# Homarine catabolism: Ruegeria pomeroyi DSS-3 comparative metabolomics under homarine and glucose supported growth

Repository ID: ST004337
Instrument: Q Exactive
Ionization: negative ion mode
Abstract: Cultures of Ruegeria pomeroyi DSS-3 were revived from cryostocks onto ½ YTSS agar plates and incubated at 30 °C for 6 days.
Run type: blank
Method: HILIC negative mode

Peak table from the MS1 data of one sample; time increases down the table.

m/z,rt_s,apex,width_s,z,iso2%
116.958,830,4.2e4,30,-,-
221.154,830,4.0e4,19,-,-
224.906,834,5.1e4,9,-,-
227.201,834,4.7e4,14,-,-
157.011,834,3.7e4,39,-,-
158.934,835,9.9e4,13,-,-
160.051,835,6.3e4,19,-,-
228.089,835,4.6e4,17,-,-
105.045,836,2.7e5,21,-,-
175.062,836,1.7e5,6,-,-
144.056,836,9.8e4,11,-,-
139.050,836,5.2e4,4,-,-
108.055,836,5.1e4,41,-,-
210.078,836,4.9e4,9,-,-
135.030,836,4.7e4,9,-,-
140.045,836,4.7e4,6,-,-
69.008,836,4.1e4,4,-,-
162.078,836,3.9e4,5,-,-
192.910,837,5.4e4,9,-,-
134.915,837,4.6e4,9,-,-
201.077,837,4.2e4,21,-,-
71.013,837,3.8e4,6,-,-
238.891,838,1.0e5,7,-,-
202.073,838,6.9e4,16,-,-
179.056,838,5.0e4,4,-,-
193.072,838,3.6e4,7,-,-
98.035,838,3.5e4,10,-,-
61.001,839,2.0e5,9,-,-
149.008,839,1.4e5,5,-,-
176.932,839,1.1e5,12,-,-
172.062,839,8.3e4,15,-,-
238.879,839,7.8e4,5,-,-
133.040,839,7.6e4,11,-,-
225.089,839,3.9e4,13,-,-
270.925,840,3.0e5,6,-,-
252.914,840,2.9e5,6,-,-
348.902,841,7.1e4,5,-,-
65.013,842,2.9e5,16,-,-
65.997,842,1.6e5,14,-,-
409.001,842,1.2e5,10,-,-
135.055,842,8.4e4,10,-,-
164.046,842,7.8e4,12,-,-
528.950,842,7.0e4,8,-,-
161.046,842,6.4e4,18,-,-
116.034,842,6.1e4,9,-,-
336.847,842,5.7e4,8,-,-
150.030,842,5.6e4,20,-,-
330.841,842,5.4e4,4,-,-
150.066,843,1.9e5,12,-,-
214.081,843,1.8e5,8,-,-
99.019,843,1.4e5,14,-,-
74.023,843,1.4e5,14,-,-
97.979,843,1.3e5,8,-,-
111.055,843,1.3e5,9,-,-
336.859,843,1.1e5,10,-,-
137.035,843,9.4e4,11,-,-
87.019,843,9.0e4,5,-,-
111.019,843,8.6e4,11,-,-
96.008,843,7.4e4,20,-,-
136.051,844,2.9e5,18,-,-
92.024,844,2.9e5,10,-,-
171.067,844,2.4e5,12,-,-
134.035,844,2.2e5,15,-,-
66.008,844,1.9e5,15,-,-
93.033,844,1.9e5,37,-,-
107.024,844,1.7e5,8,-,-
73.028,844,1.4e5,28,-,-
90.008,844,1.4e5,13,-,-
114.018,844,1.0e5,11,-,-
97.039,844,1.0e5,8,-,-
146.035,844,9.8e4,4,-,-
173.046,844,6.6e4,16,-,-
61.026,844,5.7e4,11,-,-
138.019,844,5.6e4,23,-,-
166.061,844,5.1e4,25,-,-
68.013,845,3.3e5,15,-,-
138.970,845,2.8e5,10,-,-
84.008,845,1.0e5,9,-,-
112.998,845,8.9e4,14,-,-
119.024,845,7.7e4,9,-,-
157.122,845,1.6e5,9,-,-
238.944,847,3.1e5,6,-,-
115.075,847,2.3e5,17,-,-
122.035,848,2.9e5,9,-,-
142.972,848,2.6e5,9,-,-
158.007,849,3.5e5,21,-,-
213.073,853,2.8e5,11,-,-
215.074,853,2.5e5,18,-,-
130.040,854,2.7e5,8,-,-
236.883,854,2.5e5,19,-,-
117.018,855,2.4e5,11,-,-
157.122,856,2.3e5,10,-,-
73.028,857,2.2e5,12,-,-
205.159,857,1.8e5,13,-,-
121.043,858,2.5e5,10,-,-
152.917,859,2.2e5,19,-,-
101.060,859,1.5e5,108,-,-
98.023,860,1.8e5,23,-,-
61.017,862,2.0e5,5,-,-
61.036,863,1.5e5,11,-,-
409.001,864,1.2e5,9,-,-
105.045,865,3.2e5,5,-,-
171.067,865,3.0e5,4,-,-
130.040,865,3.0e5,4,-,-
123.055,865,2.9e5,4,-,-
133.051,865,2.9e5,4,-,-
65.997,865,2.8e5,9,-,-
154.965,865,2.8e5,8,-,-
159.067,865,2.7e5,9,-,-
118.040,865,2.7e5,8,-,-
157.051,865,2.6e5,8,-,-
82.040,865,2.5e5,5,-,-
147.067,865,2.5e5,4,-,-
175.062,865,2.4e5,3,-,-
138.066,865,2.3e5,7,-,-
162.066,865,2.2e5,7,-,-
186.078,865,2.0e5,10,-,-
177.077,865,2.0e5,3,-,-
172.062,865,2.0e5,3,-,-
97.039,865,1.9e5,4,-,-
189.077,865,1.9e5,5,-,-
90.009,865,1.8e5,4,-,-
93.008,865,1.8e5,3,-,-
149.046,865,1.6e5,3,-,-
173.082,865,1.4e5,4,-,-
173.046,865,1.2e5,4,-,-
202.073,865,1.2e5,5,-,-
152.046,865,1.2e5,5,-,-
137.035,865,1.1e5,4,-,-
190.073,865,1.1e5,3,-,-
161.046,865,1.1e5,4,-,-
185.082,865,1.0e5,4,-,-
135.055,865,9.6e4,6,-,-
146.071,865,9.2e4,5,-,-
156.971,865,7.3e4,6,-,-
434.812,865,7.2e4,4,-,-
175.936,867,9.5e4,5,-,-
252.915,868,2.5e5,5,-,-
176.932,868,9.3e4,32,-,-
191.019,868,6.1e4,10,-,-
115.006,868,5.0e4,12,-,-
270.925,869,2.8e5,6,-,-
336.859,869,1.1e5,15,-,-
133.013,869,9.4e4,9,-,-
98.966,869,6.5e4,13,-,-
149.008,869,5.8e4,11,-,-
95.975,869,5.5e4,5,-,-
238.878,870,6.6e4,11,-,-
78.918,870,4.3e4,78,-,-
237.124,870,8.5e4,51,-,-
95.979,871,3.2e5,38,-,-
61.017,871,1.1e5,9,-,-
238.891,871,9.3e4,12,-,-
293.176,871,8.5e4,76,-,-
61.002,872,6.8e4,13,-,-
192.910,872,5.5e4,18,-,-
260.873,872,4.7e4,11,-,-
228.069,872,3.6e4,15,-,-
88.003,873,2.5e5,48,-,-
136.939,874,1.4e5,26,-,-
166.053,874,1.3e5,249,-,-
158.934,875,8.7e4,42,-,-
171.138,876,4.4e4,42,-,-
61.036,877,6.0e4,25,-,-
155.946,878,5.0e4,39,-,-
242.904,879,5.0e4,34,-,-
112.039,880,3.8e4,20,-,-
224.906,881,4.6e4,57,-,-
66.008,882,2.0e5,11,-,-
67.029,882,5.5e4,17,-,-
129.029,882,4.5e4,38,-,-
156.056,882,3.9e4,8,-,-
183.067,882,3.8e4,9,-,-
147.030,882,3.6e4,13,-,-
107.043,883,1.6e5,8,-,-
189.040,883,1.3e5,11,-,-
140.045,883,6.1e4,30,-,-
200.094,883,4.6e4,10,-,-
151.050,883,4.3e4,22,-,-
76.987,883,4.1e4,15,-,-
174.078,883,3.6e4,15,-,-
132.019,883,3.4e4,18,-,-
174.954,884,7.8e4,41,-,-
158.046,885,4.9e4,11,-,-
160.062,885,4.6e4,18,-,-
89.013,885,4.5e4,32,-,-
126.030,885,3.4e4,43,-,-
154.946,886,3.1e5,152,-,-
61.015,886,5.6e4,24,-,-
61.008,886,3.5e4,11,-,-
82.960,888,3.7e4,8,-,-
74.993,891,3.0e5,53,-,-
119.060,891,6.1e4,12,-,-
178.061,891,5.0e4,18,-,-
135.067,891,4.3e4,29,-,-
90.009,893,1.4e5,13,-,-
173.046,893,8.9e4,10,-,-
116.024,893,8.7e4,20,-,-
228.089,893,6.0e4,14,-,-
162.078,893,5.1e4,8,-,-
135.030,893,5.1e4,15,-,-
138.030,893,5.1e4,31,-,-
204.089,893,5.0e4,31,-,-
230.105,893,4.9e4,10,-,-
135.019,893,4.8e4,11,-,-
200.094,893,4.8e4,11,-,-
151.062,893,4.6e4,9,-,-
84.989,893,4.5e4,44,-,-
94.003,893,4.3e4,9,-,-
243.100,893,4.3e4,22,-,-
193.072,893,4.2e4,16,-,-
146.054,893,4.1e4,18,-,-
137.046,893,3.9e4,11,-,-
174.067,893,3.9e4,20,-,-
177.041,893,3.5e4,22,-,-
191.093,894,4.7e4,23,-,-
175.024,895,2.5e5,11,-,-
98.948,895,1.8e5,148,-,-
216.909,895,1.7e5,4,-,-
99.925,895,1.5e5,4,-,-
156.996,895,1.4e5,4,-,-
209.009,895,1.2e5,4,-,-
232.924,895,1.2e5,23,-,-
228.070,895,1.1e5,5,-,-
98.963,895,1.1e5,5,-,-
105.935,895,9.7e4,6,-,-
165.018,895,9.6e4,6,-,-
100.945,895,7.7e4,13,-,-
115.002,895,3.9e4,39,-,-
61.002,896,5.7e4,14,-,-
272.883,896,5.5e4,41,-,-
227.201,896,4.0e4,27,-,-
92.032,896,3.4e4,20,-,-
239.140,897,3.8e4,5,-,-
78.966,899,3.9e4,75,-,-
210.078,900,5.3e4,24,-,-
234.872,902,9.9e4,27,-,-
318.848,902,4.5e4,7,-,-
112.039,902,3.4e4,8,-,-
240.870,903,1.7e5,26,-,-
173.957,903,1.2e5,80,-,-
144.974,903,4.6e4,31,-,-
162.892,904,5.9e4,26,-,-
98.966,904,4.7e4,22,-,-
237.871,905,1.1e5,25,-,-
236.870,905,6.9e4,27,-,-
146.024,905,3.4e4,14,-,-
118.926,905,3.3e4,11,-,-
214.081,906,9.8e4,7,-,-
156.894,906,4.7e4,14,-,-
160.892,906,4.4e4,25,-,-
61.017,907,5.2e4,9,-,-
183.067,907,3.5e4,17,-,-
61.027,908,3.9e4,10,-,-
159.893,908,3.5e4,19,-,-
242.873,909,6.8e4,28,-,-
230.104,909,3.4e4,11,-,-
151.050,911,3.9e4,10,-,-
110.024,911,3.7e4,40,-,-
238.870,912,1.4e5,24,-,-
78.958,912,8.6e4,106,-,-
239.871,913,7.5e4,25,-,-
76.003,915,4.0e4,15,-,-
204.913,916,3.6e4,20,-,-
226.818,916,3.4e4,16,-,-
61.017,916,7.4e4,25,-,-
90.009,918,1.0e5,9,-,-
119.060,918,5.0e4,17,-,-
151.061,921,4.0e4,11,-,-
137.046,921,4.0e4,19,-,-
174.066,921,3.9e4,28,-,-
123.901,922,4.3e4,42,-,-
107.037,923,4.1e4,27,-,-
84.989,924,4.4e4,40,-,-
242.904,924,3.9e4,20,-,-
98.965,925,3.8e4,26,-,-
61.014,927,6.0e4,27,-,-
194.939,927,4.9e4,140,-,-
98.035,928,5.2e4,15,-,-
158.046,928,4.8e4,16,-,-
94.003,928,3.9e4,15,-,-
103.039,928,3.6e4,71,-,-
228.089,928,3.6e4,22,-,-
227.201,929,3.4e4,18,-,-
228.069,929,3.4e4,17,-,-
183.067,930,5.0e4,31,-,-
146.024,930,3.4e4,37,-,-
214.081,931,8.8e4,7,-,-
178.061,934,5.7e4,4,-,-
89.013,934,4.8e4,32,-,-
76.987,934,4.7e4,12,-,-
61.016,934,7.2e4,22,-,-
75.007,935,3.3e5,8,-,-
196.062,935,4.4e4,21,-,-
144.974,935,4.2e4,23,-,-
72.992,937,4.7e4,18,-,-
126.030,937,3.7e4,21,-,-
61.017,938,1.2e5,8,-,-
272.883,938,4.9e4,30,-,-
61.005,943,4.0e4,24,-,-
110.024,943,3.6e4,15,-,-
71.013,945,3.4e4,8,-,-
75.007,946,3.3e5,8,-,-
228.931,946,4.3e4,48,-,-
194.905,947,3.4e5,104,-,-
61.998,947,9.6e4,509,-,-
205.072,947,4.5e4,20,-,-
66.008,948,1.6e5,11,-,-
214.081,948,8.9e4,10,-,-
198.078,948,8.0e4,5,-,-
179.057,948,4.7e4,9,-,-
200.094,948,3.6e4,18,-,-
162.078,949,4.5e4,8,-,-
76.987,950,4.4e4,16,-,-
61.027,950,4.2e4,19,-,-
98.955,957,1.1e5,4,-,-
99.925,957,9.8e4,4,-,-
105.935,957,5.6e4,14,-,-
228.070,957,4.9e4,12,-,-
61.017,958,8.7e4,4,-,-
204.913,958,4.1e4,43,-,-
116.958,958,3.8e4,36,-,-
157.011,958,3.5e4,10,-,-
121.043,958,3.3e4,8,-,-
95.979,959,2.7e5,201,-,-
131.035,959,2.3e5,16,-,-
117.927,959,1.1e5,79,-,-
243.100,959,3.6e4,9,-,-
202.073,960,8.8e4,6,-,-
179.057,960,5.6e4,6,-,-
122.035,961,3.2e5,18,-,-
107.043,961,1.9e5,27,-,-
93.008,961,1.3e5,6,-,-
160.051,961,1.0e5,5,-,-
61.002,961,8.4e4,10,-,-
160.062,961,6.5e4,8,-,-
161.082,961,6.4e4,19,-,-
200.094,961,5.9e4,4,-,-
191.057,961,5.6e4,11,-,-
188.057,961,5.3e4,5,-,-
151.061,961,5.2e4,7,-,-
135.066,961,4.8e4,19,-,-
137.046,961,4.4e4,6,-,-
82.048,961,4.4e4,20,-,-
228.089,961,4.3e4,16,-,-
147.030,961,3.9e4,26,-,-
146.054,961,3.9e4,23,-,-
110.024,961,3.5e4,9,-,-
72.992,962,3.6e4,14,-,-
103.039,962,3.4e4,9,-,-
142.962,962,3.4e4,13,-,-
238.889,962,3.4e4,28,-,-
61.008,964,4.2e4,10,-,-
84.027,967,4.1e4,4,-,-
199.062,967,3.9e4,10,-,-
134.960,968,4.0e4,63,-,-
61.027,968,3.9e4,10,-,-
262.907,968,3.6e4,12,-,-
98.035,969,5.9e4,35,-,-
116.034,969,4.4e4,111,-,-
201.077,970,6.7e4,12,-,-
61.001,972,1.7e5,8,-,-
184.062,972,5.8e4,58,-,-
235.121,972,5.4e4,91,-,-
162.078,972,4.2e4,8,-,-
196.062,972,4.1e4,6,-,-
154.061,973,4.4e4,9,-,-
135.030,973,4.3e4,9,-,-
90.008,974,1.6e5,5,-,-
173.082,974,9.1e4,9,-,-
183.067,974,6.5e4,10,-,-
178.061,974,5.5e4,74,-,-
164.082,974,5.5e4,96,-,-
151.050,974,4.4e4,10,-,-
179.057,974,4.2e4,23,-,-
61.026,976,6.8e4,54,-,-
143.915,976,4.1e4,22,-,-
128.009,976,3.6e4,20,-,-
110.024,977,5.5e4,7,-,-
114.933,977,5.3e4,79,-,-
157.011,977,4.9e4,21,-,-
182.955,977,4.0e4,15,-,-
209.009,978,2.5e5,9,-,-
165.018,978,1.2e5,11,-,-
214.933,978,4.2e4,41,-,-
157.051,979,2.5e5,63,-,-
160.051,979,1.5e5,6,-,-
146.071,979,1.2e5,28,-,-
210.059,979,9.6e4,27,-,-
246.930,979,8.7e4,87,-,-
108.055,979,7.5e4,16,-,-
228.089,979,6.4e4,5,-,-
104.024,979,5.0e4,44,-,-
174.078,979,4.5e4,43,-,-
113.034,980,8.1e4,76,-,-
210.078,980,5.5e4,18,-,-
89.013,980,5.3e4,40,-,-
101.034,980,4.0e4,63,-,-
155.058,980,3.5e4,13,-,-
165.040,980,3.4e4,11,-,-
